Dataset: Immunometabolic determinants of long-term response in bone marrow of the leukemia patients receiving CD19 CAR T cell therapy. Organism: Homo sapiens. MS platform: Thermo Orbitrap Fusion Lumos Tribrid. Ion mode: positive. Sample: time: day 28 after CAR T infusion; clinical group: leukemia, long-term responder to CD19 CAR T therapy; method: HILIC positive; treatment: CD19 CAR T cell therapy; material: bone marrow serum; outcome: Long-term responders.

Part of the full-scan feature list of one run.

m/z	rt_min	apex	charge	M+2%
124.0869	0.28	1.6e6	-	-
102.1277	0.28	7.1e5	1	-
178.2888	0.28	4.1e5	-	-
114.0913	0.29	1.3e6	-	-
279.0933	0.29	4.8e5	-	-
250.0253	0.29	3.6e5	-	-
537.1913	0.30	2.8e5	-	-
264.1380	0.30	1.7e5	-	-
74.0964	0.32	1.4e6	-	-
264.1728	0.32	5.6e5	-	-
264.1808	0.32	2.2e5	-	-
264.1762	0.33	5.1e5	-	-
254.0180	0.33	1.9e5	-	-
322.2953	0.34	2.1e5	-	-
266.1654	0.36	1.0e6	-	-
491.2831	0.37	1.7e5	-	-
484.2539	0.38	5.2e5	-	-
114.0913	0.39	1.2e6	-	-
81.0447	0.39	6.9e5	-	-
113.0709	0.39	2.9e5	-	-
211.9932	0.40	3.2e5	-	-
279.1421	0.43	4.9e5	-	-
210.0091	0.43	2.6e5	-	-
150.0994	0.44	2.2e5	-	-
338.1576	0.45	3.5e5	-	-
575.2554	0.45	2.3e5	-	-
229.0038	0.46	1.3e6	-	-
248.1282	0.46	4.3e5	-	-
280.1543	0.46	3.6e5	-	-
230.1401	0.46	3.3e5	-	-
112.0869	0.47	3.1e5	-	-
208.9987	0.47	2.0e5	-	-
214.1438	0.48	2.0e5	-	-
381.1710	0.48	1.7e5	-	-
250.1439	0.48	1.6e5	-	-
228.0198	0.51	3.9e5	-	-
179.1179	0.52	2.2e5	-	-
230.0040	0.53	1.8e5	-	-
211.9971	0.54	1.5e5	-	-
124.0869	0.55	1.6e6	-	-
186.9952	0.55	2.3e5	-	-
123.0997	0.56	5.0e5	-	-
205.1335	0.56	2.7e5	-	-
328.1097	0.57	2.9e5	-	-
256.3000	0.57	2.5e5	-	-
247.1668	0.57	1.9e5	-	-
253.0205	0.58	7.7e5	-	-
114.0913	0.62	1.2e6	-	-
74.0964	0.63	1.6e6	-	-
277.1545	0.64	1.9e5	-	-
485.2572	0.65	1.6e5	-	-
202.2165	0.67	3.8e5	-	-
112.0869	0.67	2.8e5	-	-
168.9825	0.67	2.6e5	-	-
264.1429	0.68	4.7e5	-	-
166.0975	0.68	4.5e5	-	-
350.1577	0.68	4.1e5	-	-
178.2885	0.68	2.0e5	-	-
396.3472	0.68	1.6e5	-	-
283.1751	0.69	2.1e5	-	-
234.1490	0.69	2.1e5	-	-
367.2377	0.69	1.6e5	-	-
533.2546	0.70	8.0e5	-	-
102.1277	0.70	6.9e5	-	-
335.0107	0.72	1.8e6	-	-
151.0965	0.72	3.6e5	-	-
339.9660	0.72	2.6e5	-	-
435.0039	0.72	1.6e5	-	-
218.1541	0.73	2.7e5	-	-
238.1439	0.74	6.3e5	-	-
429.3726	0.74	3.4e5	1	-
534.2557	0.74	1.7e5	-	-
123.0997	0.75	5.0e5	-	-
268.9984	0.75	3.4e5	-	-
287.1101	0.75	2.2e5	-	-
322.9702	0.75	1.5e5	-	-
264.1464	0.76	4.6e5	-	-
288.2535	0.77	1.8e6	-	-
511.3447	0.77	2.7e5	-	-
491.2904	0.77	2.4e5	1	-
114.0913	0.78	1.3e6	-	-
112.0757	0.78	5.1e5	-	-
121.0284	0.78	4.9e5	-	-
278.0693	0.78	4.2e5	-	-
200.9852	0.78	3.4e5	-	-
139.0389	0.78	3.2e5	-	-
261.0431	0.78	2.9e5	-	-
126.1107	0.78	2.7e5	-	-
181.0860	0.78	2.4e5	-	-
376.0521	0.79	1.0e6	-	-
296.0920	0.79	2.1e5	-	-
97.0760	0.80	8.0e5	-	-
153.0546	0.81	1.0e6	-	-
250.0380	0.81	8.7e5	-	-
267.0643	0.81	7.4e5	-	-
378.1578	0.81	3.3e5	-	-
408.0436	0.81	3.1e5	-	-
442.9974	0.81	1.7e5	-	-
225.0541	0.81	1.6e5	-	-
186.0583	0.82	4.1e5	-	-
